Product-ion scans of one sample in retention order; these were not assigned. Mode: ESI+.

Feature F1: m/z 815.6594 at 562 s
115.112 | 5
117.090 | 3
173.152 | 9
185.134 | 3
232.199 | 3
272.194 | 2
289.238 | 2
365.141 | 2
371.241 | 2
488.323 | 2
499.377 | 2
669.464 | 2
804.583 | 3
811.435 | 2
811.621 | 6
812.093 | 82
812.422 | 2
812.595 | 100
813.097 | 77
813.595 | 25
814.097 | 8

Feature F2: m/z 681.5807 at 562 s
115.111 | 2
117.091 | 2
173.155 | 3
199.167 | 2
231.191 | 2
255.233 | 4
337.104 | 57
338.107 | 10
339.110 | 4
365.136 | 100
366.138 | 32
367.141 | 2
670.007 | 3
675.846 | 3
677.957 | 2
678.454 | 2
678.522 | 21
679.027 | 16
679.462 | 3
679.530 | 7
679.587 | 4
680.029 | 4

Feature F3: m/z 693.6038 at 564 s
115.111 | 56
116.113 | 41
117.091 | 31
173.153 | 100
173.173 | 33
231.193 | 49
233.179 | 35
243.953 | 31
255.230 | 73
311.277 | 31
343.239 | 35
366.289 | 35
379.149 | 42
381.105 | 83
418.990 | 36
498.296 | 32
656.494 | 35
664.875 | 36
676.659 | 41
685.020 | 62
690.580 | 49
691.495 | 65

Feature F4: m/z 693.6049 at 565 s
115.110 | 65
117.090 | 84
161.127 | 34
173.152 | 100
214.154 | 36
231.196 | 57
233.172 | 61
239.179 | 38
252.267 | 43
255.227 | 52
279.161 | 36
298.745 | 45
299.238 | 34
309.276 | 38
381.106 | 90
382.108 | 39
388.283 | 60
659.007 | 35
685.015 | 53
691.505 | 39
691.587 | 45
692.046 | 48

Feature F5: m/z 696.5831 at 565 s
115.112 | 11
117.091 | 13
157.119 | 12
173.154 | 22
233.177 | 21
255.234 | 12
261.108 | 10
270.238 | 9
298.736 | 11
299.238 | 16
337.106 | 10
353.077 | 10
354.089 | 9
357.777 | 9
381.106 | 18
685.023 | 12
685.520 | 14
693.530 | 98
694.030 | 100
694.536 | 40
694.625 | 8
695.030 | 18

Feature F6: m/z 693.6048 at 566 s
115.113 | 57
117.088 | 78
173.152 | 100
175.132 | 39
231.190 | 47
233.178 | 55
255.233 | 41
291.219 | 61
299.733 | 27
301.215 | 53
359.950 | 26
365.134 | 50
381.109 | 64
685.016 | 60
685.516 | 85
686.027 | 67
687.483 | 30
687.534 | 31
687.989 | 27
688.514 | 31
690.485 | 27
691.250 | 38

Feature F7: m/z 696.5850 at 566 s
115.111 | 8
117.092 | 5
173.153 | 12
231.193 | 7
232.204 | 3
233.176 | 7
256.238 | 3
272.199 | 4
289.234 | 4
291.210 | 3
309.281 | 4
366.144 | 4
371.239 | 6
685.016 | 7
685.518 | 7
686.022 | 3
686.526 | 4
687.993 | 5
693.531 | 100
694.032 | 69
694.533 | 53
695.040 | 18

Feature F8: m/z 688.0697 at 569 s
115.111 | 51
117.090 | 33
173.153 | 47
175.131 | 25
214.151 | 25
231.194 | 35
233.175 | 21
243.174 | 15
250.198 | 14
269.719 | 24
270.217 | 23
289.237 | 14
299.232 | 14
385.800 | 15
401.231 | 13
414.824 | 13
452.852 | 12
684.809 | 16
685.015 | 100
685.522 | 78
686.019 | 61
686.515 | 19

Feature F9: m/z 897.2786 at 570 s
113.059 | 20
115.111 | 20
117.091 | 60
128.076 | 23
173.152 | 100
175.132 | 35
214.155 | 23
231.195 | 45
232.204 | 19
233.173 | 21
289.235 | 28
371.236 | 19
393.247 | 20
521.296 | 21
699.003 | 33
699.329 | 20
740.953 | 19
802.607 | 19
814.582 | 28
815.565 | 20
892.726 | 19
894.170 | 31

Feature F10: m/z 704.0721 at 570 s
117.091 | 3
173.154 | 3
227.202 | 2
255.231 | 2
281.244 | 3
283.262 | 3
284.267 | 3
309.280 | 7
310.279 | 2
365.136 | 100
366.140 | 16
699.993 | 6
700.494 | 6
700.867 | 3
701.004 | 4
701.537 | 2
702.184 | 4
702.519 | 4

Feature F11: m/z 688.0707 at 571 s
115.111 | 40
117.089 | 24
173.153 | 100
175.135 | 10
214.153 | 15
231.195 | 34
232.196 | 16
233.174 | 27
243.175 | 14
269.718 | 16
270.215 | 14
272.195 | 15
289.234 | 18
298.740 | 21
299.243 | 12
330.238 | 16
337.101 | 11
347.280 | 16
685.019 | 81
685.519 | 82
686.021 | 63
686.525 | 22

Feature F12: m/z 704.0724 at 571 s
117.089 | 3
163.073 | 2
173.154 | 4
281.242 | 2
283.261 | 5
309.281 | 8
310.283 | 3
365.136 | 100
366.138 | 14
695.480 | 2
695.534 | 2
699.989 | 8
700.490 | 6
700.868 | 4
701.524 | 4
701.865 | 2
702.030 | 2
702.182 | 5
702.515 | 8

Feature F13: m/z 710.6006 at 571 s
173.151 | 4
227.197 | 3
255.231 | 2
284.265 | 3
350.269 | 2
365.135 | 100
366.139 | 51
367.142 | 11
399.819 | 3
607.392 | 3
685.020 | 3
699.037 | 2
706.170 | 2
706.974 | 7
707.396 | 3
707.482 | 3
707.547 | 29
707.631 | 9
707.978 | 5
708.048 | 34
708.551 | 24
709.046 | 10

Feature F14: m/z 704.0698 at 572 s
173.153 | 3
281.251 | 3
283.260 | 2
309.278 | 8
310.280 | 3
365.135 | 100
366.138 | 17
699.991 | 10
700.494 | 8
700.870 | 4
701.037 | 2
701.193 | 5
701.518 | 3
702.187 | 5
702.524 | 6

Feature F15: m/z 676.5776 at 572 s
115.110 | 4
117.089 | 2
173.154 | 3
231.195 | 4
233.178 | 3
283.264 | 3
337.104 | 43
338.108 | 11
365.136 | 100
366.139 | 16

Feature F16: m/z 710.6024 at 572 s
173.151 | 7
231.195 | 6
241.167 | 4
337.105 | 5
365.134 | 100
366.139 | 63
367.142 | 12
445.311 | 4
446.331 | 3
607.389 | 5
645.435 | 4
686.028 | 5
706.463 | 4
706.974 | 14
707.407 | 4
707.482 | 7
707.543 | 78
707.972 | 6
708.046 | 47
708.144 | 4
708.550 | 42
709.054 | 12

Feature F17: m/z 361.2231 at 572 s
105.033 | 39
106.034 | 4
163.075 | 100
164.079 | 16
165.088 | 2

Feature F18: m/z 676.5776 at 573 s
115.111 | 2
173.153 | 7
231.194 | 3
233.172 | 2
289.235 | 2
291.216 | 2
337.105 | 45
338.107 | 7
365.135 | 100
366.139 | 17

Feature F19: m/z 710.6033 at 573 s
117.090 | 3
173.152 | 8
231.194 | 5
233.174 | 6
282.270 | 3
295.282 | 3
365.135 | 100
366.138 | 34
367.141 | 7
368.144 | 4
437.832 | 3
686.031 | 3
699.533 | 3
706.478 | 5
706.978 | 13
707.480 | 9
707.548 | 47
707.975 | 6
708.049 | 38
708.487 | 4
708.550 | 20
709.054 | 8

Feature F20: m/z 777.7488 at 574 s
115.112 | 9
117.089 | 11
165.090 | 6
206.146 | 7
283.262 | 100
283.325 | 6
284.267 | 16
285.272 | 9
365.139 | 10
405.304 | 7
462.850 | 6
463.890 | 7
640.454 | 8
698.484 | 44
698.990 | 29
699.488 | 19
699.981 | 10
706.470 | 8
707.476 | 9
773.823 | 6
775.558 | 19
776.064 | 11

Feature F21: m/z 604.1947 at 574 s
115.110 | 42
117.089 | 79
173.152 | 49
174.155 | 53
175.129 | 50
255.234 | 41
261.111 | 74
273.187 | 33
275.228 | 33
286.268 | 40
309.275 | 47
337.109 | 38
365.133 | 77
432.073 | 33
598.116 | 58
598.774 | 65
599.113 | 40
599.765 | 100
600.101 | 36
600.435 | 85
601.773 | 54
602.481 | 44

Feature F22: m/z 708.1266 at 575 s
115.112 | 2
117.088 | 3
309.277 | 2
365.136 | 100
366.138 | 28
367.142 | 6
704.000 | 3
704.496 | 10
704.606 | 2
704.996 | 5
705.488 | 4
705.496 | 3
706.471 | 16

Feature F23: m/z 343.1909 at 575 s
105.032 | 27
107.966 | 5
110.106 | 7
129.984 | 6
134.996 | 7
163.075 | 100
164.077 | 12
175.952 | 7
177.117 | 7
206.877 | 9
255.117 | 6
325.305 | 6
341.265 | 5

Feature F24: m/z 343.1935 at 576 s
105.033 | 28
107.968 | 8
123.938 | 5
131.081 | 4
149.064 | 3
163.075 | 100
164.078 | 28
165.080 | 8
209.160 | 4
260.015 | 5
268.150 | 5
286.080 | 3
291.055 | 4
305.222 | 4
309.201 | 8
311.227 | 4
324.109 | 4
327.212 | 4
341.261 | 8
341.345 | 4

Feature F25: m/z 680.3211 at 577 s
117.090 | 4
134.115 | 2
173.154 | 7
175.130 | 5
214.157 | 3
231.195 | 4
233.172 | 3
269.246 | 2
283.260 | 2
289.239 | 2
299.240 | 2
337.105 | 42
338.108 | 13
339.109 | 3
365.136 | 100
366.139 | 22
366.181 | 2
367.139 | 3
663.458 | 2
677.514 | 2
678.510 | 3

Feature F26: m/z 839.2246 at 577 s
115.115 | 39
116.111 | 45
117.092 | 59
173.152 | 57
191.160 | 43
224.159 | 43
227.200 | 54
311.229 | 43
337.097 | 100
357.935 | 41
429.317 | 43
452.417 | 43
479.308 | 41
699.033 | 68
699.470 | 46
778.815 | 43
830.125 | 41
832.039 | 41
835.685 | 54
836.127 | 63
836.627 | 70
837.301 | 73

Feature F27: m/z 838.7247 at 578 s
115.112 | 75
117.091 | 51
175.132 | 46
195.147 | 31
227.199 | 57
231.194 | 60
233.173 | 48
243.159 | 41
269.244 | 30
309.276 | 100
337.102 | 43
425.310 | 35
699.001 | 38
699.480 | 38
793.542 | 35
795.551 | 30
834.157 | 30
834.707 | 36
835.694 | 33
836.558 | 30
836.646 | 32
836.710 | 52

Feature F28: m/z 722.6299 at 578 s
117.092 | 37
173.152 | 41
283.262 | 100
291.211 | 25
365.142 | 36
381.111 | 26
389.252 | 32
495.407 | 24
587.462 | 36
711.200 | 25
714.528 | 52
716.189 | 46
719.443 | 24
719.620 | 39
719.886 | 48
720.015 | 29
720.210 | 53
720.547 | 76
720.632 | 50
720.878 | 35
721.013 | 37
722.622 | 27

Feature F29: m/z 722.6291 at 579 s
117.090 | 18
173.154 | 100
231.189 | 33
270.215 | 17
283.260 | 87
284.268 | 19
298.736 | 33
381.111 | 51
381.302 | 22
587.467 | 26
714.027 | 22
714.537 | 21
715.068 | 40
719.057 | 19
719.489 | 22
719.879 | 75
720.211 | 74
720.491 | 26
720.551 | 94
720.636 | 55
720.889 | 68
721.016 | 22

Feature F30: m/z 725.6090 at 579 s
115.029 | 5
115.112 | 15
117.091 | 16
173.152 | 15
174.158 | 8
337.095 | 10
369.255 | 7
381.112 | 12
498.025 | 7
714.036 | 8
714.528 | 8
716.484 | 7
717.029 | 6
722.198 | 12
722.552 | 100
722.962 | 7
723.054 | 71
723.178 | 8
723.492 | 6
723.555 | 27
723.860 | 6
724.060 | 20

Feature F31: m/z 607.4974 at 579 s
173.150 | 9
214.152 | 13
233.177 | 15
243.177 | 19
255.235 | 12
262.249 | 29
323.246 | 13
365.142 | 8
367.140 | 8
590.552 | 16
599.773 | 16
600.102 | 20
600.446 | 18
600.771 | 11
601.101 | 11
603.791 | 15
604.132 | 18
604.464 | 9
604.948 | 11
605.446 | 100
605.510 | 12
605.783 | 66

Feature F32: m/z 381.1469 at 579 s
91.056 | 63
109.059 | 73
112.089 | 67
193.191 | 73
195.122 | 67
209.114 | 80
226.954 | 63
243.934 | 53
253.177 | 63
299.951 | 63
333.217 | 63
334.310 | 67
338.090 | 80
338.116 | 77
345.242 | 67
363.247 | 67
365.300 | 100
379.143 | 77

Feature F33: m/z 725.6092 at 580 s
115.112 | 11
117.090 | 8
173.152 | 13
203.143 | 4
214.158 | 6
233.171 | 8
311.221 | 5
330.739 | 4
381.107 | 6
383.121 | 5
619.432 | 5
714.036 | 10
714.544 | 8
721.636 | 6
721.854 | 7
722.316 | 8
722.468 | 4
722.551 | 100
723.053 | 97
723.558 | 51
723.844 | 8
724.054 | 22

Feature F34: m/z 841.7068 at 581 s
115.112 | 9
117.092 | 6
173.153 | 15
175.129 | 10
227.202 | 7
231.196 | 14
233.171 | 6
311.214 | 7
407.296 | 7
429.270 | 7
445.310 | 8
830.625 | 7
833.123 | 6
837.614 | 5
837.951 | 6
838.110 | 7
838.544 | 7
838.639 | 82
839.138 | 100
839.637 | 58
839.834 | 11
840.135 | 26

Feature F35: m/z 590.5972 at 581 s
175.106 | 8
183.209 | 7
184.886 | 7
202.098 | 9
227.202 | 8
241.223 | 7
254.216 | 7
255.230 | 100
257.236 | 8
258.255 | 8
279.238 | 7
283.264 | 39
284.266 | 11
289.223 | 7
299.263 | 7
337.108 | 9
337.881 | 9
356.785 | 8
437.317 | 7
490.996 | 8
511.097 | 7
588.565 | 8

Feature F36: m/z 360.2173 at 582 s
105.033 | 21
106.036 | 4
163.075 | 100
164.079 | 14
165.081 | 3

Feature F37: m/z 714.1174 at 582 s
115.115 | 34
116.117 | 48
117.089 | 100
173.152 | 72
174.158 | 42
193.147 | 29
231.195 | 90
233.174 | 35
244.173 | 27
249.206 | 30
269.720 | 65
289.235 | 30
298.740 | 49
309.279 | 28
327.768 | 34
357.285 | 38
377.204 | 39
385.804 | 48
538.435 | 31
711.487 | 30
712.043 | 40
712.520 | 38

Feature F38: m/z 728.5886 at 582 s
115.112 | 4
173.154 | 4
174.156 | 4
214.157 | 3
231.193 | 3
243.175 | 3
309.278 | 2
337.102 | 3
371.245 | 3
717.017 | 3
717.514 | 4
724.555 | 2
725.031 | 68
725.533 | 100
726.033 | 60
726.534 | 19
727.037 | 8

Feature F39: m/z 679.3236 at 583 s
117.090 | 3
231.193 | 2
233.174 | 3
243.177 | 3
269.720 | 3
272.196 | 3
283.259 | 3
337.105 | 47
338.109 | 7
339.115 | 3
340.952 | 2
365.137 | 100
366.138 | 27
367.143 | 6

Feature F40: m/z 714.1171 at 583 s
115.112 | 45
117.090 | 23
173.154 | 88
174.155 | 35
175.132 | 24
231.197 | 100
232.197 | 23
233.175 | 61
269.720 | 56
272.195 | 21
289.238 | 37
298.737 | 61
299.244 | 26
307.736 | 28
309.275 | 34
327.759 | 23
328.258 | 22
356.778 | 36
359.754 | 22
385.803 | 33
386.303 | 21
712.529 | 29

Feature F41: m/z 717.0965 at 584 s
115.112 | 40
117.090 | 24
173.155 | 62
175.131 | 22
175.166 | 15
231.194 | 50
233.173 | 28
269.716 | 19
272.196 | 17
283.262 | 22
289.238 | 23
298.740 | 27
327.760 | 15
328.256 | 14
347.277 | 20
357.285 | 21
366.281 | 13
385.802 | 15
714.040 | 100
714.539 | 99
715.041 | 36
715.544 | 40

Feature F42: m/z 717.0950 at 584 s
115.112 | 23
117.089 | 21
157.124 | 10
173.153 | 61
175.134 | 17
231.196 | 33
233.176 | 31
269.717 | 16
272.198 | 12
283.262 | 24
289.238 | 11
298.734 | 15
299.239 | 15
301.211 | 11
327.762 | 23
347.278 | 10
356.776 | 10
357.283 | 13
714.039 | 90
714.539 | 100
715.038 | 34
715.542 | 14

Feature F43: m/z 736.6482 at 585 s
115.110 | 25
117.088 | 15
139.916 | 14
147.118 | 13
173.153 | 35
175.130 | 14
269.242 | 26
290.244 | 12
323.242 | 12
365.136 | 16
420.843 | 13
571.901 | 15
630.574 | 12
685.444 | 13
732.533 | 20
733.018 | 66
733.515 | 100
733.865 | 23
734.023 | 51
734.531 | 34
734.610 | 18
735.021 | 22

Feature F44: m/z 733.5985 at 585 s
174.163 | 60
253.218 | 60
295.263 | 100
296.267 | 44
309.282 | 69
339.330 | 45
347.276 | 44
352.008 | 47
365.148 | 44
405.319 | 51
429.267 | 42
563.946 | 42
564.810 | 42
608.735 | 45
652.149 | 49
729.516 | 75
730.014 | 76
730.531 | 53
731.252 | 45
731.548 | 73
731.967 | 51
732.053 | 69

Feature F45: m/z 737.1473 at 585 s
115.112 | 17
117.088 | 14
173.153 | 27
231.193 | 40
232.196 | 16
269.246 | 18
269.721 | 12
270.237 | 11
293.208 | 10
307.200 | 11
365.128 | 10
365.899 | 11
405.807 | 11
444.341 | 10
577.377 | 10
612.497 | 11
733.519 | 41
734.014 | 32
734.519 | 26
734.639 | 23
735.002 | 10
735.492 | 100

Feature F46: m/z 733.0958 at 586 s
101.096 | 27
173.155 | 59
251.184 | 32
269.244 | 49
272.195 | 28
281.100 | 25
283.060 | 26
295.259 | 37
297.279 | 60
311.292 | 25
378.209 | 24
556.374 | 29
726.115 | 24
729.007 | 82
729.510 | 100
730.018 | 64
730.246 | 27
730.540 | 35
730.649 | 37
731.041 | 45
731.549 | 31

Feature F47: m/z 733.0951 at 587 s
115.111 | 60
173.151 | 46
174.147 | 22
233.170 | 23
243.938 | 27
256.236 | 25
269.249 | 35
272.268 | 24
283.261 | 34
296.267 | 33
337.098 | 24
418.940 | 26
445.252 | 27
519.336 | 27
641.782 | 23
685.470 | 24
724.506 | 37
729.017 | 76
729.512 | 100
730.011 | 56
730.518 | 34
730.551 | 41

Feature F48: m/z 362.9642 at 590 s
105.034 | 31
106.035 | 12
123.938 | 7
149.061 | 8
151.090 | 6
158.966 | 15
163.074 | 100
164.078 | 50
188.882 | 6
197.185 | 6
226.952 | 27
244.105 | 8
277.918 | 5
315.978 | 7
322.165 | 6
325.209 | 6
343.162 | 19
360.181 | 8
360.207 | 6
360.954 | 6
361.180 | 7
361.234 | 7

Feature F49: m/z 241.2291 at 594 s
105.032 | 33
123.118 | 100
125.987 | 46
140.142 | 49
141.982 | 43
153.997 | 38
178.949 | 33
180.026 | 33
195.044 | 34
197.015 | 36
198.939 | 38
199.116 | 43
200.006 | 43
204.042 | 43
204.898 | 39
209.068 | 36
218.909 | 41
219.059 | 39
219.890 | 51
224.945 | 39
226.939 | 34
234.961 | 61

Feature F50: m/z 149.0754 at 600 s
89.939 | 15
96.963 | 17
97.971 | 19
98.973 | 17
105.033 | 100
106.036 | 15
108.960 | 14
110.008 | 13
112.954 | 43
115.980 | 13
122.964 | 17
123.965 | 13
128.948 | 11
130.006 | 15
130.966 | 15
132.001 | 15
132.092 | 15
137.032 | 13
137.057 | 13
139.982 | 16
146.966 | 15

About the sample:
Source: Homo sapiens
MS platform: maXis
Material: skin swab
Data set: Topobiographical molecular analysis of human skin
